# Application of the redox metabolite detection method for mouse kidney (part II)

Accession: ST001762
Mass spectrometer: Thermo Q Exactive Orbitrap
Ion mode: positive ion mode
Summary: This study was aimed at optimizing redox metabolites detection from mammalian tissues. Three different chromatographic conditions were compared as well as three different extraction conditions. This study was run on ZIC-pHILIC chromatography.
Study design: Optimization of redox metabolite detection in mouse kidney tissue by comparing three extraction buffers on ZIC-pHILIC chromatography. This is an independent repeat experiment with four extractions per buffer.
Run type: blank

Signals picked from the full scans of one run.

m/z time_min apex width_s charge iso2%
314.244 2.09 5.3e6 7 1 -
405.275 2.09 4.3e6 7 1 -
75.100 2.09 3.7e6 7 - -
297.192 2.09 2.8e6 34 1 -
383.217 2.09 2.4e6 18 1 -
456.307 2.09 2.3e6 6 - -
102.128 2.09 2.3e6 7 - -
336.180 2.09 1.6e6 35 1 -
313.212 2.09 1.4e6 6 - -
386.265 2.09 1.4e6 4 - -
270.148 2.09 1.3e6 6 - -
309.181 2.09 1.0e6 19 - -
217.107 2.09 8.6e5 35 - -
479.312 2.09 8.4e5 4 - -
337.248 2.09 8.4e5 9 - -
236.222 2.09 6.9e5 32 - -
377.243 2.11 6.1e6 12 1 9
260.128 2.11 3.2e6 34 1 -
419.316 2.11 2.8e6 35 - -
285.181 2.11 2.7e6 25 - -
287.215 2.11 2.3e6 23 - -
451.281 2.11 2.1e6 12 - -
398.265 2.11 1.5e6 12 - -
327.170 2.11 1.3e6 25 1 -
358.249 2.11 1.2e6 12 - -
328.223 2.11 1.1e6 26 - -
307.201 2.11 1.1e6 28 1 -
389.243 2.11 1.0e6 13 - -
323.196 2.11 1.0e6 16 - -
257.185 2.11 9.3e5 32 - -
326.207 2.11 9.1e5 15 - -
464.374 2.11 8.8e5 17 - -
270.181 2.11 8.7e5 32 - -
414.260 2.11 8.3e5 20 - -
423.249 2.11 7.7e5 16 - -
246.170 2.11 7.6e5 32 - -
347.197 2.11 7.5e5 15 - -
448.364 2.11 7.5e5 32 - -
375.228 2.11 7.3e5 15 - -
412.246 2.11 6.9e5 16 - -
299.207 2.11 6.9e5 28 - -
322.165 2.11 6.8e5 20 - -
331.222 2.11 6.3e5 32 - -
284.197 2.13 9.9e7 32 1 1
428.276 2.13 9.0e6 13 1 -
332.185 2.13 8.2e6 15 1 -
358.233 2.13 5.4e6 32 - -
264.159 2.13 4.2e6 16 1 -
354.239 2.13 1.8e6 13 - -
309.217 2.13 1.6e6 15 1 -
406.222 2.13 1.5e6 16 1 -
516.426 2.13 1.3e6 31 - -
313.190 2.13 1.3e6 16 1 29
444.271 2.13 1.2e6 29 - -
330.217 2.13 1.1e6 18 - -
544.458 2.13 1.1e6 23 - -
370.186 2.13 9.8e5 16 - -
353.207 2.13 7.7e5 18 - -
354.191 2.13 6.9e5 17 - -
391.284 2.13 6.6e5 35 - -
232.118 2.13 6.4e5 35 - -
165.102 2.13 5.9e5 35 - -
139.123 2.16 9.1e5 35 - -
324.144 2.16 7.9e5 35 - -
327.207 2.16 7.5e5 15 - -
437.228 2.16 6.8e5 16 - -
400.244 2.18 4.6e6 19 1 -
332.331 2.18 1.6e6 34 - -
144.982 2.18 1.2e6 32 - -
370.234 2.18 1.1e6 16 - -
361.212 2.18 1.0e6 15 - -
554.177 2.18 7.2e5 10 - -
322.201 2.18 7.2e5 17 - -
283.213 2.18 7.1e5 29 - -
628.195 2.18 6.7e5 12 1 -
436.342 2.18 6.6e5 25 - -
369.202 2.18 6.6e5 34 - -
488.395 2.18 6.5e5 34 - -
610.184 2.18 6.3e5 19 - -
389.112 2.18 6.2e5 12 - -
286.212 2.21 1.6e7 22 - -
256.165 2.21 6.1e6 34 - -
306.181 2.21 4.7e6 34 1 18
193.134 2.21 2.0e6 35 - -
318.155 2.21 1.4e6 34 - -
486.281 2.21 1.4e6 18 - -
125.107 2.21 1.4e6 35 - -
420.332 2.21 1.4e6 34 1 -
198.112 2.21 1.4e6 35 - -
359.237 2.21 1.0e6 29 - -
536.166 2.21 9.0e5 26 1 -
229.155 2.21 6.8e5 34 - -
360.362 2.21 6.8e5 34 - -
331.201 2.21 6.1e5 19 - -
241.154 2.23 2.4e7 20 1 -
262.144 2.23 5.0e6 35 - -
344.218 2.23 2.1e6 29 1 -
149.023 2.23 1.4e6 35 - -
656.253 2.23 1.4e6 17 1 -
295.165 2.23 9.9e5 20 - -
